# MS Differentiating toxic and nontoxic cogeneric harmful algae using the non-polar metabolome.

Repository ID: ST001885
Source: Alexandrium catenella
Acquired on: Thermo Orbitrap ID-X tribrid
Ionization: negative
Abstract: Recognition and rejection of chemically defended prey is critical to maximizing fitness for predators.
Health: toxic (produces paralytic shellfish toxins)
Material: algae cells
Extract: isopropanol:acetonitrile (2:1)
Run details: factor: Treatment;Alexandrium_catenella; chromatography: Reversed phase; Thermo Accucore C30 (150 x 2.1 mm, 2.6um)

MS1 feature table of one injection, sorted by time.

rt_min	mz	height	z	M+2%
3.01	301.217	1.2e5	-	-
3.01	1623.964	1.0e5	-	-
3.01	210.001	8.4e4	-	-
3.01	942.419	8.3e4	-	-
3.01	1825.084	8.2e4	-	-
3.02	940.513	4.9e5	1	14
3.02	1018.640	2.8e5	1	-
3.02	828.518	2.4e5	1	-
3.02	461.364	1.5e5	-	-
3.02	956.329	1.5e5	-	-
3.02	799.468	1.2e5	-	-
3.02	327.233	8.8e4	-	-
3.03	1398.960	5.2e5	1	-
3.03	689.463	3.9e5	1	-
3.03	1675.976	3.2e5	1	61
3.03	517.267	2.7e5	-	-
3.03	1771.114	2.3e5	1	-
3.03	851.495	1.5e5	1	-
3.03	537.490	8.6e4	-	-
3.04	1475.912	2.9e5	1	35
3.04	773.500	2.1e5	1	-
3.04	1005.502	1.9e5	1	-
3.04	231.932	1.5e5	-	-
3.05	805.439	2.9e5	1	-
3.05	1051.256	2.5e5	1	-
3.05	1342.921	1.9e5	1	-
3.05	201.802	1.6e5	-	-
3.05	643.388	1.2e5	-	-
3.05	966.588	1.1e5	-	-
3.05	162.839	9.1e4	-	-
3.05	1669.071	1.8e5	1	96
3.05	1540.031	9.9e4	-	-
3.05	1870.138	8.6e4	-	-
3.06	837.585	1.3e5	1	-
3.06	1583.032	1.0e5	-	-
3.06	1265.983	9.9e4	-	-
3.06	672.449	9.5e4	-	-
3.06	753.471	9.3e4	-	-
3.06	387.026	9.3e4	-	-
3.07	802.548	3.2e5	1	-
